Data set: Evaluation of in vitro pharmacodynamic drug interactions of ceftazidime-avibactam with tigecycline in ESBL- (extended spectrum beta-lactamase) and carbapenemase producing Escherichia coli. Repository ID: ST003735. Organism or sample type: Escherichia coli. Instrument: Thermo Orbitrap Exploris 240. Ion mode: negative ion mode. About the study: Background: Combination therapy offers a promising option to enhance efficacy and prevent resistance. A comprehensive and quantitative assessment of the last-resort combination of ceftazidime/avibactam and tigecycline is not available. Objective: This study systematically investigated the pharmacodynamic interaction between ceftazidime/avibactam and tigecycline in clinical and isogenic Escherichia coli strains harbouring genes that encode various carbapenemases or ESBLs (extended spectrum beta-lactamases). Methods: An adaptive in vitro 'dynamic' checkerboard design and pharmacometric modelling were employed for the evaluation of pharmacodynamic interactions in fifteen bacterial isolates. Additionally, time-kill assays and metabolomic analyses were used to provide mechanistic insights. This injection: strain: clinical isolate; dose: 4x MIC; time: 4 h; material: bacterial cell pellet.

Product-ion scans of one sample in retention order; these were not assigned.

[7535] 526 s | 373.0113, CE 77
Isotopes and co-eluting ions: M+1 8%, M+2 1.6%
    59.0139 0.99
    127.0015 1.00
    141.0172 0.75

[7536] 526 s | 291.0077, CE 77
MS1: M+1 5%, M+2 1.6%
    59.0139 1.00
    127.0015 0.47
    141.0173 0.21

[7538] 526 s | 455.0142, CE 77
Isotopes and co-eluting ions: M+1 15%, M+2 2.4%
    59.0139 1.00
    127.0015 0.77
    141.0172 0.75
    209.0046 0.04
    223.0211 0.03

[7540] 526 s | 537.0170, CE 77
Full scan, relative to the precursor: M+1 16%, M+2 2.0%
    59.0139 0.67
    127.0015 0.71
    141.0172 1.00
    209.0055 0.05
    223.0202 0.05

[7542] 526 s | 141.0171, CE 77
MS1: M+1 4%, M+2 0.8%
    59.0139 1.00

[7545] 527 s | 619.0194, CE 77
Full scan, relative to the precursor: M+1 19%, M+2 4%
    127.0015 0.61
    141.0172 1.00
    209.0050 0.07
    223.0205 0.07
    291.0074 0.03

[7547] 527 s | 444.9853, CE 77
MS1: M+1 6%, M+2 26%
    59.0139 0.23
    116.9727 1.00
    141.0171 0.15

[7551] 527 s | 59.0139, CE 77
    41.4613 0.29
    59.0140 1.00

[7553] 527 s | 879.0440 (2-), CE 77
    223.0202 0.74
    305.0232 1.00
    387.0262 0.31
    469.0305 0.03

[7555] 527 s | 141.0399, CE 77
    59.0140 1.00

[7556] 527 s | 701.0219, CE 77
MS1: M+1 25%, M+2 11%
    127.0015 0.54
    141.0172 1.00
    209.0050 0.06
    223.0201 0.11
    291.0074 0.05
    305.0247 0.05

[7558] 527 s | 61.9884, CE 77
    42.6368 0.01
    44.2021 0.01
    45.9936 0.08
    58.9623 0.01
    61.9885 1.00

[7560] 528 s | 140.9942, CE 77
    59.0140 1.00

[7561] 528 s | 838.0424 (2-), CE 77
    223.0202 0.58
    261.4274 0.17
    304.9849 0.22
    305.0217 1.00
    387.0257 0.53
    616.7963 0.17
    733.2679 0.16
    894.0648 0.17
    955.9045 0.16

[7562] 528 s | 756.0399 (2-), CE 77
    379.7066 0.95
    380.4453 0.80
    386.4679 1.00

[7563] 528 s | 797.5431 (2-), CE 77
    223.0202 0.97
    224.0237 0.04
    305.0232 1.00
    306.0257 0.06
    387.0264 0.17

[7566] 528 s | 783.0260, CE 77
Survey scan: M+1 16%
    127.0015 0.47
    141.0172 1.00
    209.0046 0.07
    223.0202 0.12
    291.0073 0.07
    305.0233 0.07

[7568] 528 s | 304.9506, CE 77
    59.0140 1.00
    141.0172 0.52

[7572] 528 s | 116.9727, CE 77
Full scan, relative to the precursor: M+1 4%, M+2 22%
    44.0313 0.06
    59.0140 1.00
    73.0298 0.24
    116.9729 0.24

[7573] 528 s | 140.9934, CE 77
    59.0140 1.00

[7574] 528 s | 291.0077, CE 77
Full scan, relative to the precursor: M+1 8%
    59.0139 1.00
    60.0173 0.17
    60.9976 0.15
    127.0019 0.44
    127.8340 0.14
    128.0053 0.38
    141.0171 0.19

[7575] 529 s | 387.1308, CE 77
    59.0139 0.90
    141.0172 1.00

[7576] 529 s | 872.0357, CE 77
    127.0019 0.13
    141.0172 1.00
    223.0207 0.09
    288.9707 0.07
    302.2084 0.07
    305.0245 0.19

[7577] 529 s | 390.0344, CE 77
    59.0139 1.00
    60.0174 0.27
    61.0183 0.21
    61.9885 0.55
    141.0174 0.43
    142.0203 0.27
    143.0223 0.26
    144.0260 0.22
    387.9566 0.09

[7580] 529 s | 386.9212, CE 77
    59.0139 0.88
    141.0172 1.00

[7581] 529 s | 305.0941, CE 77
    59.0139 1.00
    141.0172 0.50

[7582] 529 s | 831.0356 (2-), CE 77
    270.9977 0.86
    272.4865 1.00
    272.5294 0.91

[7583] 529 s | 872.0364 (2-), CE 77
    170.6487 0.52
    223.0204 0.62
    234.7133 0.56
    272.3846 0.54
    298.0895 0.52
    305.0222 1.00
    328.0021 0.52
    368.9868 0.50
    387.0271 0.82
    399.9111 0.50
    429.2841 0.53
    589.5575 0.53
    615.2272 0.71
    1458.7720 0.53

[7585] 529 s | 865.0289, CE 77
    127.0016 0.41
    141.0172 1.00
    209.0048 0.06
    223.0201 0.16
    291.0078 0.10
    305.0235 0.13

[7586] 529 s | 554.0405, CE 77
    59.0139 0.79
    60.0174 0.13
    61.0182 0.16
    61.9886 0.26
    85.0584 0.07
    89.8648 0.07
    141.0171 1.00
    142.0205 0.41
    143.0215 0.29
    143.9911 0.18
    144.0255 0.11
    205.8709 0.07
    449.8474 0.07
    514.6790 0.08

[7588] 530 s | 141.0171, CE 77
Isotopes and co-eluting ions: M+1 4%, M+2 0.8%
    59.0140 1.00

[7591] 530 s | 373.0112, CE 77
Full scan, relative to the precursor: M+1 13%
    59.0139 0.91
    127.0015 1.00
    141.0172 0.71

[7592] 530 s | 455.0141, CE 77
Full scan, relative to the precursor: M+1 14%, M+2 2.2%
    59.0139 1.00
    127.0015 0.82
    141.0172 0.86
    209.0046 0.02

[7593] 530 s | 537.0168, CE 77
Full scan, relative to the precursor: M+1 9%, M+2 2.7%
    59.0139 0.68
    127.0015 0.80
    141.0172 1.00
    209.0047 0.05
    223.0206 0.05

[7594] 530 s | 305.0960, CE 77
    59.0139 1.00
    141.0172 0.53

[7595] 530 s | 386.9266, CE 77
    59.0139 0.88
    141.0172 1.00

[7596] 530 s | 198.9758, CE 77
    51.2881 0.27
    51.4569 0.23
    62.9784 0.24
    69.1254 0.28
    107.5578 0.24
    116.9731 1.00
    117.7673 0.25

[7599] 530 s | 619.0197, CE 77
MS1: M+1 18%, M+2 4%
    127.0015 0.60
    141.0172 1.00
    209.0047 0.07
    223.0205 0.07
    291.0081 0.03

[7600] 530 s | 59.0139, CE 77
    44.5788 0.37
    59.0140 1.00

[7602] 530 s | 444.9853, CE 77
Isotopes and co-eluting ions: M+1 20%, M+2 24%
    59.0140 0.22
    116.9727 1.00
    141.0167 0.12
    301.2427 0.02

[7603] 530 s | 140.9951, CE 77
    59.0140 1.00

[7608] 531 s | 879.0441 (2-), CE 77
    223.0202 0.81
    305.0233 1.00
    387.0266 0.33
    469.0299 0.03

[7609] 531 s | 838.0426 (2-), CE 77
    180.9612 0.07
    223.0204 0.52
    305.0237 1.00
    387.0256 0.45
    469.0284 0.09
    528.1702 0.08
    704.1099 0.07

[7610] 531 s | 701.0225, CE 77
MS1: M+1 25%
    127.0015 0.53
    141.0172 1.00
    209.0049 0.07
    223.0201 0.08
    291.0081 0.05
    305.0229 0.04

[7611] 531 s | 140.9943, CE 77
    59.0140 1.00

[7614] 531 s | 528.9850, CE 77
    59.0140 0.36
    116.9739 0.07
    118.9696 1.00
    141.0169 0.30
    201.0260 0.48

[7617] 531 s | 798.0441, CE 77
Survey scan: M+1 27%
    141.0172 1.00
    142.0205 0.25
    223.0203 0.12
    224.0237 0.05
    305.0236 0.08
    306.0268 0.05

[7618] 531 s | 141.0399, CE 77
    59.0140 1.00

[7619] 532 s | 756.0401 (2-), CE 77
    470.7414 0.89
    548.6729 0.91
    1061.8380 1.00
    1422.6893 0.99

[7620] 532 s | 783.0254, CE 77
    127.0015 0.46
    141.0172 1.00
    209.0049 0.06
    223.0202 0.12
    291.0065 0.07
    305.0221 0.08

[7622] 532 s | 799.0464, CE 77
    141.0171 1.00
    142.0204 0.17
    143.0215 0.16
    223.0205 0.10
    224.0237 0.03
    225.0243 0.03
    305.0226 0.07
    306.0286 0.02
    307.0291 0.04

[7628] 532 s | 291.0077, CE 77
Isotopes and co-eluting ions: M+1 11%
    59.0140 1.00
    127.0015 0.63
    141.0172 0.31

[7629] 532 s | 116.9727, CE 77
    44.9147 0.10
    59.0140 1.00
    73.0296 0.13
    116.9725 0.12

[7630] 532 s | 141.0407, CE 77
    59.0140 1.00

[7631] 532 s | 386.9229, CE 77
    59.0140 0.86
    141.0172 1.00

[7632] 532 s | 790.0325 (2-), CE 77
    199.4146 0.91
    210.0717 0.87
    507.5044 0.81
    650.3950 0.86
    988.6450 0.90
    1523.7333 1.00

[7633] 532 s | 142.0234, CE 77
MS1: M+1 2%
    59.0140 1.00
    60.0173 0.94

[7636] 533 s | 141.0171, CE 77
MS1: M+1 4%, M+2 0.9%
    59.0139 1.00

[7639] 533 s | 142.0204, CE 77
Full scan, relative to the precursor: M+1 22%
    59.0140 1.00
    60.0173 0.97

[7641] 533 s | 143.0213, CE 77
    59.0140 1.00
    60.0173 0.12
    61.0182 0.97
